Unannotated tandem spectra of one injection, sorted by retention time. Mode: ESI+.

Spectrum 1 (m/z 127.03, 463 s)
strong (>30%): 122.96
medium (5-30%): 101.94 123.11 103.30 117.71
weak (<5%): 117.78 118.24

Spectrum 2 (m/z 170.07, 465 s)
strong (>30%): 102.95 125.93 104.96
medium (5-30%): 100.95 123.80 130.03 108.10 149.51 126.10 100.08 106.42 153.18 158.68 118.14

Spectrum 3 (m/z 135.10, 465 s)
strong (>30%): 102.94
medium (5-30%): 122.09 106.06 120.40 112.72 103.07 134.83 100.26 117.45

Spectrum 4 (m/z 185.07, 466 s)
strong (>30%): 100.96 120.97 142.93
medium (5-30%): 111.04 101.98 176.87 166.56 129.91 103.62 136.34 136.39 185.14 129.05 102.94

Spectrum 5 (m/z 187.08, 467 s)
strong (>30%): 111.95 104.95 102.95 122.94 171.09 100.96 145.97
medium (5-30%): 140.93 104.22 103.11 146.00 123.94 146.06 103.96

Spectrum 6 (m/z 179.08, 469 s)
strong (>30%): 101.02
medium (5-30%): 102.02 104.94 124.93 102.94 103.01 139.95 142.93 109.00 112.92 118.98 120.94
weak (<5%): 103.94 101.14

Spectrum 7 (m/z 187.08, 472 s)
strong (>30%): 102.94 100.96 160.92 129.93 142.93 106.96 104.95 104.92 107.05 103.11
medium (5-30%): 130.96 168.22 126.99 101.95

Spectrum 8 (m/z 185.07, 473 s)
strong (>30%): 100.96 102.95
medium (5-30%): 120.96 114.96 122.93 113.02 118.91 127.09 121.95 144.93 174.87 128.60 161.93 101.75

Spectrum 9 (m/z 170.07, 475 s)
strong (>30%): 102.95 122.93 123.93 118.98
medium (5-30%): 109.86 103.20 107.99 163.07 143.49 131.02 148.76 101.44 131.14 106.05

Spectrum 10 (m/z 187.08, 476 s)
strong (>30%): 102.95 171.09 152.96 128.96 109.96 143.93 104.89 132.97
medium (5-30%): 125.97 100.96 104.95 145.24 142.95 101.95

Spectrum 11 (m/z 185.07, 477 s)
strong (>30%): 100.96
medium (5-30%): 120.96 140.93 143.97 101.01 131.26
weak (<5%): 148.04 141.06 142.92 139.94 165.14 101.08 122.95 124.92

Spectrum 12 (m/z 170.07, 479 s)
strong (>30%): 157.09 126.96 102.95 127.06
medium (5-30%): 101.96 156.08 105.04 115.02 103.97 100.96 106.39 118.93 129.93 157.24

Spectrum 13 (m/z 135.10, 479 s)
strong (>30%): 120.08 107.05 108.08 101.02 118.06
medium (5-30%): 134.89 106.07 119.03 103.05 107.32 120.74 126.65 115.85

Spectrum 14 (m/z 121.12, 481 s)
strong (>30%): 106.06 104.94 106.03 102.96
medium (5-30%): 106.00 104.05 121.09 106.10 105.01 106.85

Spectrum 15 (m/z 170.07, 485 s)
strong (>30%): 142.93 112.03 102.95 124.93 132.91
medium (5-30%): 101.95 148.77 103.96 129.97 130.00 128.21 102.25 129.50 143.27

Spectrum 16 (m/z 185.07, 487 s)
strong (>30%): 102.94 103.94 100.96 120.96 100.03 128.96
medium (5-30%): 104.45 126.93 149.17 104.18 170.94 103.06 104.20 126.96

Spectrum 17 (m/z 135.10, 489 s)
strong (>30%): 102.97 116.03
medium (5-30%): 121.09 106.07 121.62 103.09 106.82
weak (<5%): 127.81

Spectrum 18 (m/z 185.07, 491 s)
strong (>30%): 102.94 100.95
medium (5-30%): 101.95 109.05 120.95 124.94 128.96 129.96 139.98 139.95 142.94 126.93
weak (<5%): 103.07 125.93

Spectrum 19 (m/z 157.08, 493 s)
strong (>30%): 102.95 100.95 128.06 122.94 101.02
medium (5-30%): 118.92 103.16 118.95 102.01 120.97 125.60 102.12 123.76

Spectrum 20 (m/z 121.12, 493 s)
strong (>30%): 106.07
medium (5-30%): 104.94 121.08

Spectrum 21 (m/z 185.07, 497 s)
strong (>30%): 100.96 109.99 102.94 116.97 136.91 103.00
medium (5-30%): 159.93 111.01 127.94 127.02 106.90 174.88 128.96 142.07

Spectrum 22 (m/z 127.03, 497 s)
strong (>30%): 105.03 102.95
medium (5-30%): 120.29 109.14 102.54

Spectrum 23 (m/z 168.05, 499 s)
strong (>30%): 102.96
medium (5-30%): 103.94 105.94 104.95 123.94
weak (<5%): 123.97 103.08 143.53 126.17 103.11 150.21 153.26

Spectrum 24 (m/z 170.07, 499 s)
strong (>30%): 102.94 109.96 106.97 120.96 100.95
medium (5-30%): 131.07 156.09 121.00 160.37 128.96 150.47 129.98 114.41 158.03

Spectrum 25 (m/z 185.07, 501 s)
strong (>30%): 102.94 120.96 100.96 104.94 103.94 106.95
medium (5-30%): 129.01 143.93 182.92 101.95 108.92 142.92 160.93 122.95

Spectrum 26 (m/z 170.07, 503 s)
strong (>30%): 142.92
medium (5-30%): 130.06 127.92 160.92 108.96 128.11 143.07 152.56 127.85 130.93 144.75 135.03 135.92 142.06

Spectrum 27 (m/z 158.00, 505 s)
strong (>30%): 102.94 100.95
medium (5-30%): 103.42 134.89 104.94 110.36 101.42 114.63 141.35 114.09 144.55 105.54 147.64

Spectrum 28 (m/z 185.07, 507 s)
strong (>30%): 100.96 143.92 120.95 119.08 102.94 126.93
medium (5-30%): 122.97 140.93 102.17 103.55 123.15 101.96 142.93 105.98

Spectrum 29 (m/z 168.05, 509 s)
strong (>30%): 100.95 123.97 140.94 107.96
medium (5-30%): 148.65 116.06 104.97 156.13 137.81 132.89 131.31 126.48 114.17 112.16

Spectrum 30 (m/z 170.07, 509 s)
strong (>30%): 106.96 102.94 129.96 134.90
medium (5-30%): 100.95 119.44 141.93 170.02 107.09 103.74 130.26 100.99 101.08 116.75

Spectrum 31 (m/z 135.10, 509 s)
strong (>30%): 106.06 100.96 102.94
medium (5-30%): 103.01 133.03 101.24 106.31 135.27 106.11 103.06 106.85 100.02 105.18 103.24

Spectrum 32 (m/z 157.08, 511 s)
strong (>30%): 129.07 120.95
medium (5-30%): 102.95 100.95 118.25 149.29 144.87 129.25 130.38 155.35 102.52 106.08

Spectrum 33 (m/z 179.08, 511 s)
strong (>30%): 101.02 103.01
medium (5-30%): 100.95 102.09 102.94 101.96 178.93 103.94 106.97 160.92 126.94 108.96 163.92 136.07

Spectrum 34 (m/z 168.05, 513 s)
strong (>30%): 108.96 161.92 100.03 148.04
medium (5-30%): 106.28 154.21 139.93 122.96 121.30 102.61 102.77 114.06 117.92 142.95

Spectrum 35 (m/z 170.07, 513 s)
strong (>30%): 141.93 103.96 157.08
medium (5-30%): 100.99 120.96 130.96 104.59 100.19 105.09 151.10 129.13 109.62 105.37

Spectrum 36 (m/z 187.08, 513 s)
strong (>30%): 104.02 101.97 102.95 132.96 100.96 128.95 103.95 102.09 104.95
medium (5-30%): 159.92 136.92 104.05 143.00 124.94

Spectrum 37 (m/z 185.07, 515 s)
strong (>30%): 112.92 101.95 102.94 102.96
medium (5-30%): 108.96 100.96 115.02 101.69 105.73 169.61 132.11 143.01 126.01

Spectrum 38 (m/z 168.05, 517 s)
strong (>30%): 160.92 109.96
medium (5-30%): 102.96 128.06 128.07 122.71 107.02 109.09 100.19 138.06 167.90

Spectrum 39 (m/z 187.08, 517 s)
strong (>30%): 102.95 178.93 100.95 132.97 132.08 103.95 160.92
medium (5-30%): 144.08 146.93 174.88 120.95 104.95 119.96 150.06

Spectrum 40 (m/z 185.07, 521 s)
strong (>30%): 100.96 102.94
medium (5-30%): 109.96 127.97 120.95 101.95 139.96 112.92 121.93 143.83 145.47 152.46 104.96 162.41

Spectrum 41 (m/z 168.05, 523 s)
strong (>30%): 102.94 162.93 101.04 100.97 130.95
medium (5-30%): 101.96 146.92 152.73 138.15 145.68 158.81 119.08 106.24 149.74

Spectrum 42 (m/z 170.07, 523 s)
strong (>30%): 104.95 101.95
medium (5-30%): 162.54 100.95 102.94 130.22 135.30 120.04 136.93 136.25 112.12 108.84 103.07

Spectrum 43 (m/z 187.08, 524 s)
strong (>30%): 160.91 158.09 103.95 143.98 115.05
medium (5-30%): 102.94 167.92 100.97 141.27 113.62 138.95 106.42 164.94 104.90

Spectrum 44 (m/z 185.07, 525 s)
strong (>30%): 100.96 122.94
medium (5-30%): 126.93 162.92 118.92 161.99 142.93 128.96 127.11 102.94 161.20 134.89 165.50 111.92

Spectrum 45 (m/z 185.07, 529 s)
strong (>30%): 100.96 110.95 126.94 108.97 101.96
medium (5-30%): 142.94 102.95 122.93 127.03 163.92 128.95 122.97 109.94 140.94

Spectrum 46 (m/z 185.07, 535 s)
strong (>30%): 102.94 130.93 100.96 123.93 173.88 168.93 101.96 104.90 142.93 122.94
medium (5-30%): 160.93 134.30 126.93 124.93

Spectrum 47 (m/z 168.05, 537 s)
strong (>30%): 108.97 120.97 114.02
medium (5-30%): 112.29 116.93 139.92 109.10 152.93 132.44 163.30 131.25 103.08 101.33 100.94

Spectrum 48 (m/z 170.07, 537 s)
strong (>30%): 102.96 127.05 104.94
medium (5-30%): 144.01 128.43 129.97 100.95 105.03 150.06 136.57 102.71 141.56 145.33 128.04

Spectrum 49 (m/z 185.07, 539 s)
strong (>30%): 100.95 102.09 120.95 108.96 116.92 102.96 129.92 126.94
medium (5-30%): 164.95 121.94 116.63 118.92 104.90 122.96

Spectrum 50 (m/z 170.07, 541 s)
strong (>30%): 100.96 102.95 120.95 130.96
medium (5-30%): 142.94 104.61 125.04 133.03 103.96 105.51 113.07 103.02 162.19 101.01

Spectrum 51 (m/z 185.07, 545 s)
strong (>30%): 102.95 100.96 112.97 156.08 126.95 104.96
medium (5-30%): 130.16 143.93 158.91 101.02 102.89 103.94 144.93 100.03

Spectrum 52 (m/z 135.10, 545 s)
strong (>30%): 118.91 120.08 121.08 126.73
medium (5-30%): 106.06 124.87 103.40 107.55 101.50

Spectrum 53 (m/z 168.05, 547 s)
strong (>30%): 120.95 136.11 104.02 122.98
medium (5-30%): 110.92 108.08 153.90 129.97 119.52 125.47 124.53 149.47 101.79 112.41

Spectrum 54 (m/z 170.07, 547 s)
strong (>30%): 102.96 125.95 120.95 116.06 122.93 100.96 140.93
medium (5-30%): 126.01 136.93 103.37 122.97 151.44 120.98 111.96

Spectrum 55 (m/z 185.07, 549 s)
strong (>30%): 100.96 102.94 104.93 160.94
medium (5-30%): 102.01 142.93 123.93 144.09 122.94 101.32 120.96 126.99 125.09 102.89

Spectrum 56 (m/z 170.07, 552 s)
strong (>30%): 120.96 102.96 124.94 130.06
medium (5-30%): 105.03 156.08 100.95 128.26 101.95 142.93 105.18 110.96 146.61 156.14

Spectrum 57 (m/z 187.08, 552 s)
strong (>30%): 160.92 122.96 102.95 106.97 101.98 103.06 126.92 125.00 176.90
medium (5-30%): 141.92 145.94 113.97 152.95 134.90

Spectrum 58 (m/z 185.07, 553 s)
strong (>30%): 100.96 102.94 130.16
medium (5-30%): 106.93 168.92 139.95 101.04 132.96 160.11 101.98 120.96 143.92 142.93 102.20

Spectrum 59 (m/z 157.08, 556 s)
strong (>30%): 102.96 104.99
medium (5-30%): 118.92 128.28 106.03 114.55 108.68 126.92

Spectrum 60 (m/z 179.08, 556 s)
strong (>30%): 101.02
medium (5-30%): 102.94 100.95 160.92 102.02 103.02 103.05 144.98 135.11 100.93 104.97
weak (<5%): 106.99 102.57 123.94

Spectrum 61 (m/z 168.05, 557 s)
strong (>30%): 102.95 100.96 130.95 101.44
medium (5-30%): 122.96 138.96 131.56 114.06 118.14 102.87 145.39 164.63 144.75 100.49

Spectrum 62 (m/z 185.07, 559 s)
strong (>30%): 100.96 102.95 144.93 142.93 120.95 122.98
medium (5-30%): 150.96 116.92 125.93 151.96 128.06 140.94 103.67 103.08

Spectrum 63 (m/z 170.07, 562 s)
strong (>30%): 142.93 152.96 102.01 123.94
medium (5-30%): 161.92 102.96 140.94 147.70 163.94 130.07 115.95 121.01 143.14 146.97

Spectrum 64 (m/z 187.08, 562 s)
strong (>30%): 122.93 102.95 104.95 147.86 157.08 132.07 102.09
medium (5-30%): 162.93 120.95 107.05 103.96 128.97 123.93 105.10

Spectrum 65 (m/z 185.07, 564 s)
strong (>30%): 126.93 102.94 112.92 167.93 142.93 104.94 111.94 100.04 145.98 102.96 140.99 101.97 130.16
medium (5-30%): 122.95

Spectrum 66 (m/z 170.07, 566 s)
strong (>30%): 102.94 116.97 127.05
medium (5-30%): 114.96 110.95 128.45 128.52 135.10 103.30 121.68 127.19 138.33

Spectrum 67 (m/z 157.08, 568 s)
strong (>30%): 120.95 102.94
medium (5-30%): 130.96 101.01 106.95 104.95 105.74 127.39 120.99 106.99 135.68 135.98 120.17 106.26

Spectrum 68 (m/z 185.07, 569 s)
strong (>30%): 102.94 103.96 100.96
medium (5-30%): 142.92 129.06 120.95 126.06 101.03 139.87 127.03 127.88 126.92 123.20 155.33

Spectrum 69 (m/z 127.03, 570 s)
strong (>30%): 102.96
medium (5-30%): 111.36 122.49 102.78

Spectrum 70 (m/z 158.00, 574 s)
strong (>30%): 102.95 122.95
medium (5-30%): 145.08 101.64 101.67 143.13 111.74 101.95 138.90 104.38
weak (<5%): 103.02

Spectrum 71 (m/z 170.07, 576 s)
strong (>30%): 102.96 100.95
medium (5-30%): 101.56 108.97 102.47 106.50 101.95 132.54 100.25 117.27 154.40 131.91 155.32 141.45

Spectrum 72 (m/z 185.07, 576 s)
strong (>30%): 100.95 120.96 104.93 182.90 111.45 103.94 143.97
medium (5-30%): 128.96 124.95 142.93 102.94 104.96 119.96 101.69

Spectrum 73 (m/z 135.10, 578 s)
strong (>30%): 120.08 108.04
medium (5-30%): 121.08 107.58 108.07 132.08 105.17 121.44 107.11 135.07 107.37

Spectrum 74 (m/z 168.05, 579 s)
strong (>30%): 100.93 102.96 108.97 107.05
medium (5-30%): 103.94 131.91 148.47 105.17 156.25 133.81 115.51 128.76 121.19 123.20

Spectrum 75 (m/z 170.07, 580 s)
strong (>30%): 102.95 110.97
medium (5-30%): 105.03 163.43 120.96 160.93 125.59 130.20
weak (<5%): 141.74 152.84 108.29 102.22 148.10

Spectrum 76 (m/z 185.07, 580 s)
strong (>30%): 111.94 100.95 120.97 101.96
medium (5-30%): 102.95 141.92 113.95 142.93 184.91 111.53 104.95 104.83 117.00 109.80

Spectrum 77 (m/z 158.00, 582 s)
strong (>30%): 100.95 144.93 119.95 155.05
medium (5-30%): 104.97 118.92 102.95 131.89 120.96 119.99 125.39 132.21 146.99 101.06

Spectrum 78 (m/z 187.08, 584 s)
strong (>30%): 100.96 104.93 102.95
medium (5-30%): 130.95 143.97 137.91 115.06 142.93 104.97 164.92 126.94 175.23 178.93 103.14

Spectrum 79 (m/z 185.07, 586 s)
strong (>30%): 120.96 138.91 157.01 122.95 106.97 100.96 127.92 102.94 142.92
medium (5-30%): 140.07 102.00 116.32 101.95 123.94

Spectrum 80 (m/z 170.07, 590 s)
strong (>30%): 102.96 144.93
medium (5-30%): 140.94 140.57 105.44 131.34 116.29 128.04 129.29

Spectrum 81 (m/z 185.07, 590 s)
strong (>30%): 100.96 102.94 130.15
medium (5-30%): 182.01 143.93 130.06 168.07 104.89 126.96 142.95 134.79 112.97
weak (<5%): 168.11 123.93

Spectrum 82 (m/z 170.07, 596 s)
strong (>30%): 140.95 100.97 102.95
medium (5-30%): 142.93 105.20 110.96 100.99 125.63 168.45 161.80 129.96 163.29

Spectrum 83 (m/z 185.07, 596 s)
strong (>30%): 100.96 102.94
medium (5-30%): 142.07 142.92 120.96 116.06 104.20 115.05 104.93 102.35 104.44
weak (<5%): 140.63 101.37 160.91

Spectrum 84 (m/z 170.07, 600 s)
strong (>30%): 104.94 128.96 100.96 120.97
medium (5-30%): 129.01 166.87 112.92 103.62 120.28 130.06 101.00 118.84 130.60 101.38

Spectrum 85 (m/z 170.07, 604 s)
strong (>30%): 102.94 142.93 140.94
medium (5-30%): 104.97 122.06 129.96 156.09 103.07 103.45 102.03 130.95 140.98 114.28

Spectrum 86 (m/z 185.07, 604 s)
strong (>30%): 100.96 116.97 142.94 128.96
medium (5-30%): 108.92 129.96 102.95 124.97 122.93 118.33 101.09 113.10 104.87 126.89

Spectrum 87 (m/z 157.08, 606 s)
strong (>30%): 102.95 100.95 124.93 100.08
medium (5-30%): 142.94 121.10 122.94 148.41 154.93 118.45 135.73 110.46

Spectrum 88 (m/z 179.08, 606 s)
strong (>30%): 101.02 103.01
medium (5-30%): 119.05 102.01 133.02 100.03 131.05 102.94 100.96
weak (<5%): 122.56 104.97 101.87 142.94 100.41

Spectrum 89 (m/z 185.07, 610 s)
strong (>30%): 102.94 142.92 100.96 104.92
medium (5-30%): 162.93 128.96 126.92 103.95 120.96 105.30 103.46 123.92 103.87 101.67

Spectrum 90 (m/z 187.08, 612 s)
strong (>30%): 100.96 102.95 142.93 109.08 103.95 112.97 127.88 152.95
medium (5-30%): 118.92 159.00 138.91 101.06 104.94 181.99

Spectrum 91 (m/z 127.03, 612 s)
strong (>30%): 109.94
medium (5-30%): 110.25 123.28 105.13 103.59 106.22 101.01 114.03

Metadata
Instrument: 6530 QTOF/MS
Run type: blank
Project: sildenafil citrate in vitro metabolism data at human, rat, mouse, monkey, dog microsome
Repository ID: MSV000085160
